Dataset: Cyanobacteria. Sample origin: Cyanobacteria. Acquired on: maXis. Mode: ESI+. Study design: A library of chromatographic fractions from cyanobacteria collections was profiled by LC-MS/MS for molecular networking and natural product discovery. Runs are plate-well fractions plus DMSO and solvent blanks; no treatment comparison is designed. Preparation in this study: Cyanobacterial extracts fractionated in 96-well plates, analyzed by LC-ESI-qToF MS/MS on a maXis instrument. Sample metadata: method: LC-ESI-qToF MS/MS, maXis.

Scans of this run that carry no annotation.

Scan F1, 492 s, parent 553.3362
strong (>30%): 142.9401 172.0506 207.0975 217.0777 242.9221 253.1036 254.8860 326.3824 328.8858 355.2102 369.1958 411.8031 431.2783 434.3344 441.1911 454.8163 462.8427 492.5537 518.3164 521.3563 551.3369

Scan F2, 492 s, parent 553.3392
strong (>30%): 75.8954 123.0833 158.9707 206.1048 216.0729 226.9488 235.1078 292.0874 301.2386 310.1102 322.0929 344.3797 347.9451 366.2532 386.1718 403.0863 418.8892 419.8779 441.1945 477.0343 484.8021 497.8627 505.2517 522.6832 550.0987 550.2854 550.4114 551.8193

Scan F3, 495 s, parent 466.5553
strong (>30%): 135.0161 137.1308 138.0716 177.0905 186.1055 194.9413 207.1317 226.9506 242.2772 247.9755 253.1413 254.1016 262.1517 262.9224 281.0555 283.1475 288.9256 292.1521 292.9622 305.1645 310.1944 351.2162 354.3290 373.8134 388.1453 423.2405 444.8097 463.7888

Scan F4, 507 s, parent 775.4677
strong (>30%): 399.2108 400.2158
medium (5-30%): 150.0205 158.9609 203.1077 217.1129 226.9497 243.1704 288.9270 292.1626 300.1417 320.9439 350.8879 359.0310 363.8926 394.0370 401.0837 401.2119 402.2104 436.8255 458.8741 490.7970 508.1595 567.8928 638.7613 689.7682 772.2257
weak (<5%): 301.1837

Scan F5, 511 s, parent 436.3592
strong (>30%): 226.2166 242.2214 243.2104 257.9929 270.2420 305.1401 350.8986 353.1949 355.2248 420.4489
medium (5-30%): 96.8983 204.0160 204.9664 211.0565 214.1729 239.9350 263.2051 271.2449 283.1176 301.2904 323.1724 339.2788 340.2906 371.1633 392.2727 403.6778 410.2534 434.2916

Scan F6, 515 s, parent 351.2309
strong (>30%): 149.0937 153.0526 237.1077
medium (5-30%): 70.0039 93.0355 108.0914 111.0048 121.0638 122.0676 126.0661 132.0337 135.0507 136.0446 136.0871 137.0581 150.0932 151.8807 163.1091 165.1081 177.1513 191.1037 193.1172 207.1330 208.1345 211.0911 220.9292 256.1770 349.1853

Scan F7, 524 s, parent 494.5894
strong (>30%): 127.0331 151.1507 153.0527 156.9971 158.9580 165.0876 168.0746 175.0308 197.0555 207.0621 207.0967 216.9218 220.9320 244.0611 259.0002 262.2158 288.9118 294.9406 300.2236 309.1784 329.9035 362.9287 369.9026 426.8914 463.7924 491.3917 492.2302 492.5635

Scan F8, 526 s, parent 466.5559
strong (>30%): 111.0051 111.1162 135.1130 136.1118 154.0612 195.0576 198.1884 207.1313 237.1101 242.2849 243.2937 252.8749 253.1028 253.1345 281.1381 281.2150 293.2648 308.1892 313.9093 322.2137 353.2304 354.2305 386.1437 391.3423 401.1461 442.3774 447.1378 462.1650

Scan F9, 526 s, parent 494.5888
strong (>30%): 151.1555 226.9512 232.0660 270.3138 288.9230 380.1917 461.1175 489.8002
medium (5-30%): 90.9720 158.9679 191.7919 223.0637 310.1797 321.1644 321.2393 326.1406 356.9182 357.1282 358.1895 424.8870 491.3933

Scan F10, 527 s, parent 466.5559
strong (>30%): 59.0266 110.0283 114.0938 128.0804 136.1189 156.1307 163.1146 177.1274 195.0661 195.1050 224.0875 242.2907 249.0733 249.1616 251.1251 262.9247 265.9542 270.9787 281.1348 281.2220 288.9178 340.7111 341.2402 353.2276 368.0947 447.4568 449.2011 461.4385

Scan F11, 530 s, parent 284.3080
strong (>30%): 87.9551 102.0925 111.1228 115.1292 127.1477 135.1179 143.9290 171.9956 179.1755 185.1512 191.2415 242.1100 250.2558 265.2607 268.3034

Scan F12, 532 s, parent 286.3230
strong (>30%): 284.2938
medium (5-30%): 97.1021 103.8696 114.0939 115.0716 139.1469 186.8474 189.1585 195.1025 214.1729 220.9353 258.9845 262.8578 284.3380

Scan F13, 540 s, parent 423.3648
strong (>30%): 150.0982 288.9235
medium (5-30%): 142.0254 158.9858 189.1693 216.9191 220.9263 221.1141 224.0965 226.9489 238.0123 239.1465 321.1638 354.2366 357.1513 358.1465 379.9169 386.1561 401.8406 421.2323

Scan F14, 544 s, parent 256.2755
strong (>30%): 76.1018 95.9097 97.1002 98.0968 108.8563 115.9635 123.9591 124.0322 149.1757 161.1308 177.0932 179.8446 195.9010 196.0765 204.8554 215.1262 216.8840 221.0920 222.2030 224.1502 230.9794 232.0634 237.1045 237.1851 238.2530 246.2029 246.2425 250.0700

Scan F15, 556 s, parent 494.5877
strong (>30%): 181.0823 220.9323 224.8896 225.1433 226.9468 242.2879 254.1522 288.9135 351.2564 393.2466 449.2730 491.2906 492.5469
medium (5-30%): 90.9778 101.0055 194.0697 239.1187 268.0614 326.2094 356.9128 381.2251 385.1790 385.2341 391.4295 411.1162 436.6792 469.7990 492.7516

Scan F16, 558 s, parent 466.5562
strong (>30%): 108.0543 111.0075 207.0916 217.0306 223.1296 225.0838 227.9590 240.0892 240.2589 270.3145 353.2698 357.1591 402.1761 405.8840 417.8376 464.1876 464.2776 464.4062 464.9854

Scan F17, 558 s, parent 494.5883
strong (>30%): 209.1184 226.9508 242.2780 268.2898 268.8866 285.1068 288.9210 294.9377 300.8831 362.9287 381.2912 382.2971 458.8097 475.7619 492.2796 492.4562

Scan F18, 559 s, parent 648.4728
strong (>30%): 220.9426 226.9492 227.9531 237.1353 241.0430 263.1194 269.0009 300.9487 312.8499 318.2086 321.1689 332.2541 350.0495 362.9250 397.3381 419.7885 442.8687 446.8221 451.8206 469.2390 510.8805 514.8019 549.0028 559.3039 563.5002 611.4184 628.2478 645.4406

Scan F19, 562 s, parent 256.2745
strong (>30%): 48.9793 109.1013 135.0923 161.1306 188.9777 197.9197 203.0336 207.1744 213.9281 215.9236 217.8791 220.1755 227.8986 234.8940 236.8163 238.2530 252.9511

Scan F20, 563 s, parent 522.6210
strong (>30%): 102.9671 143.0377 158.8254 205.1148 205.9250 207.1347 211.9887 246.1335 254.2858 280.2323 298.9155 301.7157 310.0755 336.9133 361.7471 388.8640 405.8441 408.7759 421.2863 427.2954 454.1502 456.8340 480.3132 485.7802 501.3459 512.1102 519.3226 520.2209

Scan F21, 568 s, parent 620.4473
strong (>30%): 436.2809 617.9288
medium (5-30%): 124.9827 206.1505 216.9237 221.1669 226.9481 251.1223 253.1097 268.9583 276.1860 290.1759 317.7542 341.1194 350.2074 390.3086 429.3914 437.2741 437.4034 456.7404 460.2387 481.8798 520.3476 521.3480 554.8792 617.4255 618.5267 618.9409

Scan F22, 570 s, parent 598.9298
strong (>30%): 226.9494 236.1280 261.1249 276.1926 290.1623 305.0011 325.2542 327.9298 331.1883 362.9190 370.2246 378.8938 379.9016 439.2155 470.3127 498.3246 498.9011 538.2799 562.3478 578.4159 587.3954 595.9138 596.4124

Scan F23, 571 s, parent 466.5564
strong (>30%): 242.2089 270.2404 423.3255 464.3674
medium (5-30%): 128.9650 174.8889 181.0824 225.2062 226.9493 239.2020 242.2846 243.2198 254.9271 271.2472 271.3165 320.2321 324.2538 354.0445 375.8632 381.1711 385.1715 424.3221 435.2380 443.4422 447.3732 462.1790 463.2997 464.2766

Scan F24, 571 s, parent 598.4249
strong (>30%): 226.9487 239.1251 273.0796 290.1725 302.1720 313.1631 313.2687 341.3436 347.7856 358.2694 362.9287 391.1858 413.2012 418.2844 462.8788 463.1249 472.2872 485.2406 498.8977 504.3482 584.8855 594.0604 595.9107 596.3707 596.4333 596.6024

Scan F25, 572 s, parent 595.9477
strong (>30%): 99.0789 135.0393 165.0648 188.1063 199.0975 226.9536 228.9636 294.0668 353.2212 356.9072 362.9242 371.1596 386.3558 416.2852 420.3022 424.9038 454.2347 462.7652 470.4380 495.3308 525.2708 551.7150 558.2547 559.2049 574.7368 588.9013 591.9476

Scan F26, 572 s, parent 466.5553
strong (>30%): 464.3680
medium (5-30%): 100.0680 110.1037 174.1111 183.7974 197.0896 199.0388 230.9077 242.2191 242.2865 243.2173 254.2479 271.2454 284.9828 298.2706 299.0155 299.2977 306.2506 337.1912 352.8702 407.2006 411.0042 422.3124 422.8483 426.1406 442.2033 463.7981 464.9688

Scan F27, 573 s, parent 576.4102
strong (>30%): 158.9698 162.9421 179.1011 226.9552 260.8905 265.1246 288.9131 288.9368 315.2515 321.1512 336.3329 389.2277 415.7619 425.8035 444.8696 473.2891 506.7787 540.8459 543.3943 544.8101 565.3821 565.8909 566.3999 566.9020 573.3990 573.8976 574.4207 574.8831

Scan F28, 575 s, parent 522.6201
strong (>30%): 173.1510 175.1337 183.0963 195.0997 207.0997 222.1615 226.9471 240.9039 243.1856 270.3111 281.1055 306.8906 310.8992 311.1659 320.8722 377.2764 383.8681 387.1423 388.8553 395.7210 408.7634 452.3026 455.2641 464.3675 480.4828 489.3388 519.3287 520.5639

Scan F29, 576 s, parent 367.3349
strong (>30%): 184.8860 185.8861 252.8690 301.1765 302.2169 318.8975 324.3900 325.1036 329.2682 341.2296 354.7900 365.1317 365.1841

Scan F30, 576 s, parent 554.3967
strong (>30%): 136.0100 158.9644 220.9353 223.0880 223.1326 226.9488 230.9311 283.3186 288.9264 300.9141 311.2889 355.3375 386.8488 409.2465 417.2318 418.9081 490.1890 513.3986 518.8326 536.3704 540.2857 543.3869 543.8765 551.3552 551.8879 551.9207

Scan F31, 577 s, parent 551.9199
strong (>30%): 135.0647 167.0059 172.9966 186.1192 207.1172 272.1957 294.9497 307.2574 309.1229 313.1877 318.2404 338.1598 341.3363 363.7670 369.1955 375.1922 413.2902 417.2318 430.9227 434.4079 461.3280 481.2597 505.9097 512.1819 532.3821 543.3800 548.3781 550.3724

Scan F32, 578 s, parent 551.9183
strong (>30%): 133.0833 243.1704 262.8324 284.8148 288.9200 290.1694 301.2045 309.1827 343.1663 345.2411 372.8526 421.3804 432.3762 434.8901 439.1411 505.1674 536.8043 543.3790 543.8723 549.2970 549.3530 550.3785

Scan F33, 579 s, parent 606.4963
strong (>30%): 420.3073 421.3085
medium (5-30%): 109.0144 122.0256 158.9661 167.0834 190.1701 192.2200 206.0823 206.1174 214.1791 235.0900 263.1469 280.1360 290.1679 304.1873 308.1970 392.3068 392.3563 422.3017 430.9110 469.7920 473.2442 490.3616 508.5548 582.5836 604.3912 604.4302

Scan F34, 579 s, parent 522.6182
strong (>30%): 166.0919 176.0174 183.0213 226.9450 252.8728 271.3301 277.1762 298.1766 312.2451 314.2704 315.8386 366.7493 375.2005 376.2304 384.9574 388.8581 419.3488 461.1664 488.8425 498.1169 500.3044 519.4002 520.1306 520.2896

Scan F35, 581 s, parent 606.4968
strong (>30%): 420.3091
medium (5-30%): 200.9559 235.1314 264.1637 278.1879 290.1712 304.1845 318.2040 336.9271 338.8637 348.2209 352.8744 362.9241 374.2284 375.2510 391.1948 402.2929 420.2318 421.3113 422.3071 438.1916 504.3683 505.3759 569.7590 576.3765 603.4019 603.4616 604.4498

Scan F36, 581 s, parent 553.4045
strong (>30%): 115.1125 118.0756 153.9730 158.9612 214.1502 214.1881 216.9227 263.1297 299.1708 352.8974 353.2596 354.2477 430.9197 432.3913 465.2055 467.5433 487.2340 491.1512 492.7225 518.3310 518.8566 534.5852 543.8779 550.6217 550.7167 550.8929 551.4174 551.6240

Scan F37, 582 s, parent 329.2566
strong (>30%): 191.8867 285.2798 286.2796 286.3132 308.8967
medium (5-30%): 162.9071 184.2162 185.2142 204.0566 212.8740 255.2300 268.2745 269.2727 272.8833 277.1768 287.3071 299.8806 304.2938 309.3165 326.3403 327.2756

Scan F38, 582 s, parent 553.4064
strong (>30%): 181.1206 185.1357 195.1033 243.1773 256.1432 283.3231 285.7231 292.7454 432.3890 438.7296 465.2103 489.0328 517.8560 528.0951 550.6423 550.8854 551.3319 551.4413 551.6049 551.8900

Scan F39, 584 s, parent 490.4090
strong (>30%): 99.0416 147.0812 161.0379 164.1131 197.0928 207.1603 208.1733 221.1372 226.9454 242.2873 246.1872 262.1738 262.7588 276.1996 288.9157 322.2424 336.2467 356.8519 356.9046 357.1565 374.3112 375.3052 401.1882 424.9263 453.7698 474.5532 488.3353 488.8337

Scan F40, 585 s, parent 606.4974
strong (>30%): 290.1739 420.3079 421.3076
medium (5-30%): 122.0239 137.0565 141.0054 158.9637 244.2796 262.1759 277.1861 291.1800 305.1998 392.3098 421.1519 446.8941 501.0167 504.3570 585.0259 603.3981 604.4041 604.4590
weak (<5%): 123.0261 263.1326 263.1746 290.1052 331.7613 348.2166 506.3789

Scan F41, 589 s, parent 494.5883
strong (>30%): 105.0760 182.1045 191.8975 221.9189 226.9242 226.9485 242.2863 270.3133 288.9218 293.1912 299.1741 301.1876 335.3378 362.9371 402.3686 419.7119 424.8808 439.1333 453.7990 463.2673 464.7118 465.4886 492.5554

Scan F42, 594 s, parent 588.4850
strong (>30%): 402.2981 403.3004
medium (5-30%): 90.9781 123.0262 158.0592 206.1595 277.1797 288.9257 313.8966 356.3003 374.2999 382.8478 403.2418 404.2387 404.3128 438.8622 453.0531 463.9099 483.9580 486.3598 487.3601 494.5703 520.3079 553.3964 554.3696 554.8335 554.8663 555.3492

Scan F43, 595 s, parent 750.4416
strong (>30%): 709.3813 710.3853 711.3824
medium (5-30%): 693.3452 712.3847
weak (<5%): 49.9395 226.9558 669.8204 694.3458 713.3856 746.8519

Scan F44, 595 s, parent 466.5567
strong (>30%): 128.9563 140.9914 158.9637 163.1559 167.0681 182.1180 207.1437 222.9697 228.1249 253.1357 264.9307 270.2432 270.3184 305.1862 339.2667 366.2467 413.3277 434.6786 447.9217

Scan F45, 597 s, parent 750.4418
strong (>30%): 709.3782 710.3837 711.3812 712.3765
medium (5-30%): 713.3900
weak (<5%): 226.9530 653.3005 693.3498 694.3531 696.3671 710.4728 746.8521

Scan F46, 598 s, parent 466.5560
strong (>30%): 128.9714 181.0904 183.1255 193.1946 228.1929 237.0304 242.2778 301.1343 366.2068 397.2298 400.8073 463.3014 464.3671 464.9026

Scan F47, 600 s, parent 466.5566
strong (>30%): 158.9633 184.8860 226.9522 233.8798 242.2865 243.2881 259.1575 264.2018 353.2025 362.9193 381.4197 382.2091 397.2308 399.1368 401.1464 405.2908 435.0302 445.2795 463.3047

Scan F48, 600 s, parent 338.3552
strong (>30%): 121.1072 142.1197 303.3007 321.3166 322.3145 327.0944
medium (5-30%): 95.0832 96.0832 97.0688 98.0674 111.1165 125.0961 135.1229 136.1492 139.1106 156.1308 158.9608 191.1782 194.0449 198.1776 248.2451 254.0033 255.2767 269.2641 284.2942 298.3066 304.3111 320.3383

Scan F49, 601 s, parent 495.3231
strong (>30%): 226.9513
medium (5-30%): 158.9651 183.0506 184.8806 205.1147 221.1098 222.9899 229.0841 242.2881 270.3144 288.9210 290.1759 293.9713 294.9341 304.1573 336.2413 341.7812 356.9196 358.0246 362.9278 391.4259 393.3061 412.6552 430.9086 437.2369 448.8390 461.8153 492.5533

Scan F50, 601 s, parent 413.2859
strong (>30%): 109.0994 171.1199 176.9529 301.1495 345.9029 371.1652 410.4670 411.1972 411.4714
medium (5-30%): 123.1143 173.0725 184.8860 282.3180 372.1724 390.1828 393.3648 410.3301 411.3404

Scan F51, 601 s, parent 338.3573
strong (>30%): 109.1035 135.1226 226.2186 303.3033 321.3100
medium (5-30%): 100.0778 107.0855 111.1123 114.0854 125.1406 126.1422 128.1037 136.1260 139.1493 146.9815 147.1242 149.1295 157.1395 161.1308 167.1448 180.1223 195.1803 219.2083 235.2421 252.2398 264.2761 282.2678 304.2998
